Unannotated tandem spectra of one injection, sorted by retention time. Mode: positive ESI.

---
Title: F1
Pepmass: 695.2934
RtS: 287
mz: [79.048, 141.068, 169.102, 170.109, 171.083, 229.128, 253.162, 254.149, 319.186, 347.214, 351.217, 355.197, 379.239, 381.185, 381.225, 383.160, 401.809, 409.136, 431.744, 471.940, 515.226, 575.242, 635.268, 636.266, 648.750, 674.115, 693.417, 695.286]
intensity: [65, 51, 63, 107, 60, 56, 98, 54, 68, 59, 62, 54, 75, 72, 56, 80, 112, 53, 60, 65, 84, 187, 344, 59, 53, 53, 57, 1000]

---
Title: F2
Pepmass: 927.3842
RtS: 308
mz: [117.069, 155.088, 207.117, 219.108, 247.145, 305.188, 365.210, 366.210, 425.236, 507.235, 567.256, 627.279, 687.297, 689.312, 747.324, 748.320, 807.342, 808.341, 867.358, 868.361, 869.383, 870.411, 887.418, 888.426, 889.428, 923.017, 924.021, 927.384]
intensity: [27, 34, 30, 30, 30, 53, 67, 27, 30, 33, 46, 35, 55, 40, 37, 51, 78, 40, 233, 91, 34, 29, 30, 40, 28, 167, 55, 1000]

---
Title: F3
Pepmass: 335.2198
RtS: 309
mz: [84.080, 89.022, 96.086, 105.031, 115.137, 123.118, 131.047, 145.086, 147.118, 149.061, 150.064, 177.061, 219.099, 249.150, 259.091, 261.175, 267.333, 279.165, 279.226, 294.248, 301.194, 313.067, 319.221, 325.176, 333.163, 333.203, 333.241, 335.220]
intensity: [8, 25, 8, 10, 16, 8, 10, 9, 8, 22, 38, 10, 13, 9, 16, 9, 11, 10, 11, 19, 10, 9, 10, 9, 12, 13, 14, 1000]

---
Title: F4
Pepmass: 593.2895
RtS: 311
mz: [131.084, 133.065, 181.062, 197.093, 211.075, 223.075, 225.090, 237.090, 239.072, 241.084, 263.145, 265.156, 267.103, 279.135, 309.116, 311.131, 312.131, 381.118, 398.188, 557.276, 575.279, 576.279, 577.292, 591.284, 591.312, 591.360, 591.409, 593.289]
intensity: [45, 45, 44, 61, 101, 172, 58, 79, 104, 52, 65, 45, 68, 88, 45, 164, 84, 48, 46, 64, 1000, 442, 86, 82, 74, 81, 60, 875]

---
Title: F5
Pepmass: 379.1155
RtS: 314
mz: [95.083, 107.082, 121.103, 149.130, 156.040, 164.075, 168.112, 195.100, 209.113, 209.949, 224.159, 228.101, 229.196, 244.220, 251.090, 251.186, 252.048, 278.205, 302.196, 306.230, 343.136, 347.180, 359.286, 363.290, 367.000, 367.753, 377.233, 379.117]
intensity: [26, 32, 43, 38, 37, 33, 42, 27, 28, 30, 28, 26, 42, 36, 26, 31, 33, 31, 43, 28, 32, 30, 73, 27, 27, 36, 91, 1000]

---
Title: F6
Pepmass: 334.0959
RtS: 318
mz: [105.033, 149.059, 150.063, 197.012, 215.022, 334.095]
intensity: [121, 1000, 130, 26, 32, 248]

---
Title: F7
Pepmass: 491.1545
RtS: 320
mz: [105.034, 149.060, 179.002, 197.013, 215.022, 334.097, 335.099, 371.081, 475.106, 476.109]
intensity: [72, 195, 26, 46, 52, 1000, 94, 48, 73, 31]

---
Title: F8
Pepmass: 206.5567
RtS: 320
mz: [77.041, 104.985, 105.033, 106.034, 116.963, 124.086, 145.103, 146.067, 149.022, 150.984, 160.989, 164.998, 165.100, 166.098, 177.016, 178.999, 180.007, 183.984, 193.123, 195.045, 195.112, 195.249, 197.016, 204.057]
intensity: [79, 37, 1000, 33, 42, 39, 39, 37, 40, 107, 171, 53, 49, 98, 74, 58, 47, 37, 47, 148, 47, 81, 229, 65]

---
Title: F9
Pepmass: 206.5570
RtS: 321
mz: [77.039, 105.033, 106.037, 108.068, 123.117, 124.086, 145.063, 150.985, 160.992, 165.088, 165.114, 166.086, 166.117, 168.996, 179.004, 181.058, 183.054, 186.037, 195.021, 195.047, 196.123, 197.011, 198.019, 204.058, 205.055]
intensity: [75, 1000, 70, 40, 40, 38, 45, 45, 178, 40, 156, 43, 27, 78, 119, 40, 43, 78, 72, 196, 43, 306, 89, 174, 32]

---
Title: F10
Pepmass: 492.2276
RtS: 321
mz: [105.034, 149.059, 160.991, 179.001, 197.012, 215.022, 267.057, 285.063, 334.096, 335.098, 336.094, 371.081, 389.091, 475.105, 476.109]
intensity: [122, 252, 36, 46, 85, 81, 21, 35, 1000, 98, 27, 46, 27, 103, 28]

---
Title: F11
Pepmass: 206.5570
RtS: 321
mz: [82.938, 87.043, 95.050, 105.033, 106.037, 116.999, 131.110, 147.120, 148.087, 149.099, 149.132, 150.983, 158.076, 160.991, 165.112, 166.100, 168.992, 170.990, 178.999, 188.212, 195.053, 195.106, 196.051, 196.124, 196.980, 197.014, 198.007, 204.053]
intensity: [48, 36, 28, 1000, 104, 31, 54, 52, 100, 34, 33, 88, 48, 70, 213, 85, 54, 36, 106, 39, 234, 46, 49, 39, 46, 291, 43, 183]

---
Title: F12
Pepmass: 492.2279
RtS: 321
mz: [105.033, 149.060, 150.064, 160.991, 179.001, 197.011, 215.023, 267.053, 285.066, 334.097, 335.101, 336.094, 371.082, 389.092, 475.107, 476.110]
intensity: [88, 195, 21, 34, 42, 49, 55, 29, 24, 1000, 96, 21, 42, 40, 73, 34]

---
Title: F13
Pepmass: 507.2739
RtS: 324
mz: [93.069, 95.049, 95.085, 98.985, 105.033, 119.083, 121.104, 123.082, 135.122, 147.080, 149.058, 154.990, 155.009, 163.147, 243.217, 261.221, 291.163, 335.061, 335.258, 336.260, 337.261, 342.263, 348.107, 349.132, 373.051, 373.700, 471.254, 505.336]
intensity: [59, 56, 46, 30, 34, 62, 64, 36, 49, 36, 95, 51, 92, 41, 28, 124, 33, 30, 1000, 229, 62, 42, 36, 46, 28, 30, 80, 53]

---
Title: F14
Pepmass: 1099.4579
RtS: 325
mz: [117.064, 173.110, 181.097, 183.099, 185.133, 255.140, 257.136, 273.163, 417.244, 478.262, 556.272, 593.329, 619.298, 739.339, 740.335, 799.360, 800.336, 859.368, 860.382, 919.323, 919.411, 920.387, 979.412, 980.418, 1039.442, 1040.445, 1095.504, 1099.458]
intensity: [23, 22, 24, 23, 27, 24, 30, 22, 34, 25, 29, 23, 45, 61, 23, 51, 30, 81, 40, 28, 76, 36, 63, 52, 83, 89, 26, 1000]

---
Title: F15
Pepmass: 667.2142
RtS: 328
mz: [233.077, 337.105, 337.199, 337.232, 338.106, 339.110, 339.249, 353.101, 355.214, 356.217, 371.189, 373.228, 374.229, 389.198, 391.238, 664.317, 665.298, 665.378, 665.465]
intensity: [41, 1000, 22, 25, 214, 33, 85, 102, 64, 21, 28, 136, 29, 39, 35, 24, 20, 22, 26]

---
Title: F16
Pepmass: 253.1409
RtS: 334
mz: [83.085, 95.085, 109.103, 125.101, 157.122, 167.022, 182.915, 194.950, 208.211, 218.159, 221.101, 228.056, 229.941, 231.057, 234.149, 237.221, 245.024, 249.042, 253.140]
intensity: [163, 157, 154, 98, 62, 98, 74, 56, 98, 118, 98, 65, 95, 83, 56, 83, 53, 62, 1000]

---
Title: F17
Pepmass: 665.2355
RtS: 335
mz: [337.105, 338.106, 351.120, 352.125, 353.126]
intensity: [348, 82, 1000, 159, 26]

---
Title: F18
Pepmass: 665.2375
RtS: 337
mz: [133.086, 335.128, 337.104, 338.109, 351.119, 352.063, 352.122, 353.128, 663.423]
intensity: [23, 29, 899, 182, 1000, 20, 222, 47, 39]

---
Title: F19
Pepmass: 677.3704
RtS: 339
mz: [133.091, 133.107, 155.102, 163.075, 310.035, 333.203, 337.105, 337.228, 338.110, 342.207, 351.120, 352.121, 363.114, 363.214, 365.044, 365.135, 365.211, 366.140, 367.148, 397.129, 452.335, 515.315, 577.240, 579.830, 674.386, 675.388, 675.424, 677.371]
intensity: [27, 30, 33, 68, 27, 72, 607, 28, 91, 26, 84, 27, 32, 25, 25, 1000, 25, 161, 27, 28, 25, 42, 27, 29, 49, 29, 54, 386]

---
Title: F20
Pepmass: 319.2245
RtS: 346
mz: [81.070, 84.090, 95.080, 97.071, 105.032, 106.037, 128.063, 146.064, 149.038, 149.062, 150.062, 157.015, 161.138, 197.010, 209.056, 243.214, 258.159, 260.214, 264.142, 301.173, 301.216, 302.221, 303.236, 307.155, 307.203, 317.167, 317.205, 319.224]
intensity: [27, 24, 19, 33, 34, 26, 20, 27, 24, 38, 39, 23, 20, 23, 31, 27, 22, 24, 23, 22, 166, 71, 19, 21, 21, 54, 53, 1000]

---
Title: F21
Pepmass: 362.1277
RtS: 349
mz: [105.034, 163.075, 164.079, 215.026, 362.127]
intensity: [258, 1000, 108, 29, 156]

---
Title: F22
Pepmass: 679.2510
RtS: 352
mz: [337.105, 338.107, 339.109, 365.136, 366.139, 367.140, 676.410, 677.399]
intensity: [1000, 216, 31, 799, 165, 23, 22, 27]

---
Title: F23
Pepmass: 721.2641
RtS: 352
mz: [163.076, 164.079, 365.135, 366.141, 376.261, 377.230, 379.114, 379.219, 380.120, 381.114, 717.941, 719.423, 719.463]
intensity: [283, 25, 1000, 217, 21, 25, 438, 21, 116, 40, 38, 28, 31]

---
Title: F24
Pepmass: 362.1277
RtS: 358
mz: [105.033, 163.075, 164.079, 215.022, 301.109, 362.129]
intensity: [220, 1000, 134, 26, 32, 116]

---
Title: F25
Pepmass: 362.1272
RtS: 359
mz: [105.033, 106.037, 163.075, 164.079, 215.022, 301.110, 362.128]
intensity: [231, 22, 1000, 145, 21, 37, 110]

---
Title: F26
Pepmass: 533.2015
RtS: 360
mz: [105.034, 149.061, 163.075, 179.001, 197.012, 215.022, 301.111, 362.128, 363.131, 381.100, 399.110, 400.115, 503.138, 504.141, 521.148]
intensity: [117, 29, 208, 20, 41, 31, 48, 1000, 91, 22, 77, 26, 159, 49, 42]

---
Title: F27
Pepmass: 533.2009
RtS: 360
mz: [105.033, 160.991, 163.075, 164.078, 179.002, 197.011, 215.022, 301.109, 319.051, 362.128, 363.131, 364.122, 381.102, 399.111, 503.139, 504.141, 521.150]
intensity: [91, 23, 163, 21, 31, 35, 36, 50, 23, 1000, 119, 25, 22, 88, 148, 44, 42]

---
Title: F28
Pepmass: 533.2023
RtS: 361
mz: [105.033, 163.076, 179.002, 197.011, 215.024, 301.110, 362.128, 363.131, 364.123, 381.101, 399.112, 503.138, 504.142, 521.146, 522.150]
intensity: [89, 169, 35, 48, 46, 41, 1000, 128, 21, 25, 74, 135, 53, 51, 22]

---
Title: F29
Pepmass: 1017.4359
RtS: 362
mz: [163.078, 164.077, 294.980, 337.209, 339.156, 365.134, 375.041, 497.075, 498.085, 553.250, 675.129, 675.175, 675.289, 676.297, 677.290, 678.290, 679.295, 679.347, 693.294, 859.502, 860.025, 1013.604, 1014.029, 1014.113, 1014.617, 1015.113, 1015.610, 1017.433]
intensity: [106, 24, 34, 37, 27, 70, 63, 64, 27, 60, 22, 22, 1000, 296, 85, 32, 25, 34, 62, 25, 24, 229, 28, 287, 163, 40, 29, 104]

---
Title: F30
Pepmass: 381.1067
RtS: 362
mz: [81.069, 95.086, 97.063, 99.079, 105.036, 121.036, 123.113, 131.083, 135.118, 139.117, 145.019, 147.114, 159.112, 179.142, 182.160, 195.089, 222.146, 255.167, 258.011, 283.247, 289.095, 301.249, 302.090, 303.268, 318.242, 319.255, 359.216, 381.111]
intensity: [78, 119, 64, 78, 69, 83, 67, 64, 117, 108, 78, 83, 72, 83, 83, 67, 72, 78, 92, 89, 69, 108, 86, 69, 81, 78, 69, 1000]

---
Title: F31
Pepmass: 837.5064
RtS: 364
mz: [87.043, 89.061, 102.070, 133.085, 149.098, 177.113, 219.121, 221.138, 247.205, 291.228, 292.226, 309.187, 335.254, 365.138, 366.140, 407.206, 495.266, 794.450, 795.442, 827.023, 831.461, 833.531, 834.503, 834.935, 835.027, 835.455, 835.528, 837.500]
intensity: [57, 54, 18, 99, 28, 72, 19, 39, 44, 35, 24, 19, 31, 147, 29, 18, 17, 24, 21, 32, 17, 24, 43, 25, 391, 31, 350, 1000]

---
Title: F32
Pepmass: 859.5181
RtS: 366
mz: [85.101, 89.060, 121.066, 133.086, 144.078, 147.081, 166.092, 177.111, 221.139, 247.207, 291.229, 292.237, 407.202, 451.227, 495.261, 507.277, 539.280, 595.321, 813.495, 816.468, 848.526, 856.059, 856.507, 856.574, 856.934, 857.039, 857.537, 859.516]
intensity: [13, 58, 32, 88, 22, 15, 28, 40, 20, 49, 28, 18, 23, 19, 13, 14, 17, 14, 13, 16, 14, 19, 39, 16, 16, 354, 334, 1000]

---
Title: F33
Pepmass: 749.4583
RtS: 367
mz: [85.101, 87.044, 89.060, 121.064, 124.081, 127.147, 131.070, 133.086, 165.092, 175.096, 177.112, 199.126, 221.139, 243.151, 247.206, 265.165, 291.231, 335.259, 407.203, 451.229, 706.396, 738.459, 738.960, 739.463, 746.439, 746.972, 747.474, 749.451]
intensity: [16, 19, 68, 19, 19, 14, 22, 124, 20, 19, 83, 30, 61, 40, 42, 33, 38, 25, 14, 14, 12, 40, 30, 13, 30, 470, 337, 1000]

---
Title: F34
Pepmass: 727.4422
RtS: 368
mz: [85.101, 87.044, 89.059, 127.148, 131.071, 133.086, 155.098, 165.090, 175.096, 177.112, 199.125, 209.117, 221.138, 243.151, 247.204, 265.164, 291.232, 309.187, 335.259, 451.232, 716.449, 716.947, 717.451, 724.425, 724.959, 725.346, 725.462, 727.438]
intensity: [12, 20, 80, 13, 16, 103, 12, 14, 23, 72, 25, 12, 53, 36, 22, 23, 43, 12, 11, 15, 37, 36, 12, 28, 408, 10, 333, 1000]

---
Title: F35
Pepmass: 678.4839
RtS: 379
mz: [85.102, 89.060, 133.085, 147.078, 166.092, 177.113, 184.075, 243.103, 291.232, 337.104, 338.105, 363.249, 365.137, 365.272, 366.140, 367.142, 371.208, 379.153, 380.153, 385.180, 661.453, 662.453, 672.428, 675.432, 675.893, 676.368, 676.878, 678.479]
intensity: [35, 137, 108, 33, 29, 44, 22, 51, 24, 449, 108, 48, 1000, 22, 196, 27, 22, 131, 51, 26, 59, 28, 31, 30, 21, 26, 33, 248]

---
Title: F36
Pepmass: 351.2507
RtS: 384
mz: [81.071, 83.087, 105.033, 113.134, 121.107, 123.079, 124.084, 133.085, 149.128, 168.157, 179.142, 180.150, 181.159, 203.182, 221.124, 235.097, 262.010, 293.211, 303.270, 331.179, 331.267, 332.308, 333.267, 334.310, 339.232, 340.221, 349.274, 351.250]
intensity: [22, 19, 22, 19, 19, 35, 15, 24, 19, 16, 273, 42, 19, 18, 16, 19, 24, 29, 15, 15, 33, 17, 15, 63, 19, 16, 598, 1000]

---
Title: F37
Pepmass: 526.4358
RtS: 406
mz: [85.101, 89.059, 90.064, 99.117, 113.132, 127.149, 133.085, 134.088, 177.113, 178.114, 183.209, 221.138, 271.263, 315.291, 327.201, 328.208, 509.322, 509.405, 510.409, 511.411, 526.431]
intensity: [49, 262, 20, 30, 26, 21, 342, 28, 104, 21, 21, 44, 54, 52, 235, 37, 28, 990, 288, 61, 1000]

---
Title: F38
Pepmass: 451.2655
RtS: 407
mz: [81.060, 95.089, 103.074, 131.087, 134.992, 136.073, 142.076, 149.134, 158.111, 163.141, 163.871, 173.135, 179.064, 188.104, 189.160, 251.087, 255.178, 289.157, 340.214, 362.305, 395.209, 415.345, 435.369, 442.312, 448.303, 448.385, 449.319, 451.264]
intensity: [18, 22, 14, 23, 17, 16, 15, 28, 15, 16, 17, 15, 17, 14, 15, 23, 16, 14, 18, 15, 19, 20, 22, 15, 16, 16, 28, 1000]

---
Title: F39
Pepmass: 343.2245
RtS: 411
mz: [76.029, 77.035, 101.062, 105.033, 121.097, 135.122, 142.093, 159.111, 163.075, 164.078, 165.084, 167.185, 273.083, 343.225]
intensity: [6, 8, 6, 44, 6, 6, 7, 6, 250, 37, 5, 7, 6, 1000]

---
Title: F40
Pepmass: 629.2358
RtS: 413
mz: [89.061, 109.103, 131.077, 133.086, 141.161, 149.060, 150.068, 163.078, 233.155, 261.110, 262.110, 311.257, 325.196, 326.191, 335.187, 337.109, 338.107, 343.222, 344.229, 409.127, 410.132, 507.203, 508.210, 611.477, 619.986, 627.415, 627.509, 629.238]
intensity: [32, 21, 14, 34, 22, 50, 24, 21, 12, 141, 29, 32, 65, 25, 15, 49, 14, 39, 17, 155, 37, 57, 22, 56, 17, 28, 15, 1000]

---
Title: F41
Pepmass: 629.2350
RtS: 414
mz: [83.083, 87.045, 89.062, 121.102, 133.084, 177.115, 221.080, 252.140, 261.112, 262.109, 265.110, 287.095, 318.163, 319.189, 325.200, 327.226, 335.191, 337.104, 338.104, 343.225, 385.167, 409.126, 410.128, 415.252, 507.190, 626.404, 626.437, 629.235]
intensity: [33, 38, 52, 39, 73, 39, 38, 30, 139, 47, 29, 32, 37, 32, 257, 31, 39, 63, 38, 63, 38, 284, 45, 45, 67, 63, 52, 1000]

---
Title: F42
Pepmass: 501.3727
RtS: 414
mz: [108.088, 133.100, 143.083, 155.095, 192.186, 232.125, 247.147, 250.258, 335.188, 372.274, 485.347, 493.841, 498.277, 498.322, 498.368, 499.242, 499.294, 499.376, 501.376]
intensity: [15, 20, 12, 11, 11, 12, 18, 16, 15, 13, 12, 14, 48, 22, 36, 12, 31, 527, 1000]

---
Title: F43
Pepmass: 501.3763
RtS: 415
mz: [89.054, 95.087, 108.085, 111.078, 123.113, 130.074, 133.088, 146.967, 154.026, 165.158, 183.136, 271.155, 275.200, 285.184, 287.310, 291.153, 319.232, 359.211, 377.319, 447.433, 461.214, 485.336, 491.353, 498.273, 498.352, 499.288, 499.374, 501.375]
intensity: [11, 13, 13, 11, 10, 10, 12, 10, 11, 10, 9, 12, 11, 9, 13, 12, 10, 12, 15, 10, 12, 18, 10, 29, 14, 16, 247, 1000]

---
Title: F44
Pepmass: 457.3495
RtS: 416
mz: [87.049, 93.068, 109.099, 125.098, 127.076, 149.130, 163.150, 175.140, 177.091, 216.142, 225.198, 239.155, 249.227, 275.158, 297.354, 313.268, 315.227, 316.198, 358.199, 367.259, 425.283, 437.335, 439.359, 441.320, 441.367, 455.269, 455.348, 457.351]
intensity: [21, 20, 16, 15, 14, 20, 13, 17, 27, 13, 13, 16, 14, 17, 13, 16, 42, 17, 17, 13, 13, 15, 23, 16, 13, 15, 192, 1000]

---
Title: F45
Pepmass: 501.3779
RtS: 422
mz: [102.068, 108.088, 124.075, 141.015, 142.080, 149.104, 154.093, 161.134, 166.062, 172.099, 246.142, 325.283, 346.044, 366.215, 392.248, 401.165, 461.736, 482.391, 483.352, 483.389, 498.284, 498.326, 498.372, 498.797, 499.247, 499.297, 499.376, 501.376]
intensity: [8, 7, 6, 7, 6, 14, 7, 6, 6, 6, 8, 6, 6, 7, 6, 6, 7, 11, 10, 14, 15, 11, 17, 7, 8, 8, 172, 1000]

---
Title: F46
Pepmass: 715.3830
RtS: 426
mz: [267.123, 337.105, 338.106, 339.112, 401.264, 402.267, 615.430]
intensity: [20, 1000, 305, 27, 153, 51, 44]

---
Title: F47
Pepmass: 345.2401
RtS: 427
mz: [79.039, 79.054, 83.081, 89.061, 95.085, 96.087, 105.034, 113.058, 125.137, 133.974, 137.092, 149.057, 151.097, 163.076, 164.040, 164.079, 165.078, 171.121, 185.129, 189.007, 210.131, 297.873, 324.215, 324.681, 342.209, 343.199, 343.358, 345.239]
intensity: [24, 20, 59, 20, 23, 22, 204, 20, 32, 23, 18, 22, 19, 767, 21, 100, 37, 43, 23, 22, 21, 23, 19, 28, 21, 28, 17, 1000]

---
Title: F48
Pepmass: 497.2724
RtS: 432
mz: [147.115, 155.010, 177.088, 283.172, 287.213, 299.239, 309.132, 365.189, 366.199, 367.203, 381.276, 385.144, 386.146, 393.194, 394.191, 441.140, 441.168, 441.210, 442.211, 455.167, 479.314, 479.354, 481.343, 494.564, 495.258, 495.338, 495.569, 497.272]
intensity: [19, 22, 23, 20, 14, 15, 24, 56, 14, 15, 17, 73, 19, 24, 31, 17, 22, 173, 56, 14, 17, 20, 14, 160, 325, 62, 45, 1000]

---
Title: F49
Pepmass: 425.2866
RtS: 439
mz: [88.049, 93.069, 109.027, 124.037, 127.077, 135.078, 135.120, 136.122, 137.126, 147.117, 149.138, 159.118, 175.108, 185.137, 191.106, 195.121, 199.006, 199.152, 219.174, 219.203, 237.053, 241.192, 319.302, 367.172, 423.264, 423.308, 423.351, 425.291]
intensity: [26, 26, 22, 23, 22, 25, 32, 22, 24, 32, 27, 30, 22, 23, 32, 20, 23, 23, 41, 23, 24, 20, 26, 30, 35, 28, 35, 1000]

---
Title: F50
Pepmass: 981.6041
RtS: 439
mz: [179.068, 259.035, 315.096, 471.176, 499.244, 527.242, 545.250, 601.312, 602.317, 603.320]
intensity: [54, 58, 112, 29, 24, 48, 31, 1000, 313, 70]

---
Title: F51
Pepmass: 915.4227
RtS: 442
mz: [179.067, 259.036, 315.095, 471.183, 499.247, 527.242, 545.245, 565.959, 601.233, 601.311, 602.315, 603.315, 677.974, 789.985, 911.620, 912.648]
intensity: [28, 54, 96, 35, 53, 28, 36, 23, 34, 1000, 368, 97, 39, 35, 53, 23]

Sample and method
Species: Homo sapiens
Instrument: maXis
Study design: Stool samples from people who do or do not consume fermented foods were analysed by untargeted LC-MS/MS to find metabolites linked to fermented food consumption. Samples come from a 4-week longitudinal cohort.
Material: feces
Dataset: Danone fermentation study
Tags: fecal, fermentation, fermented foods
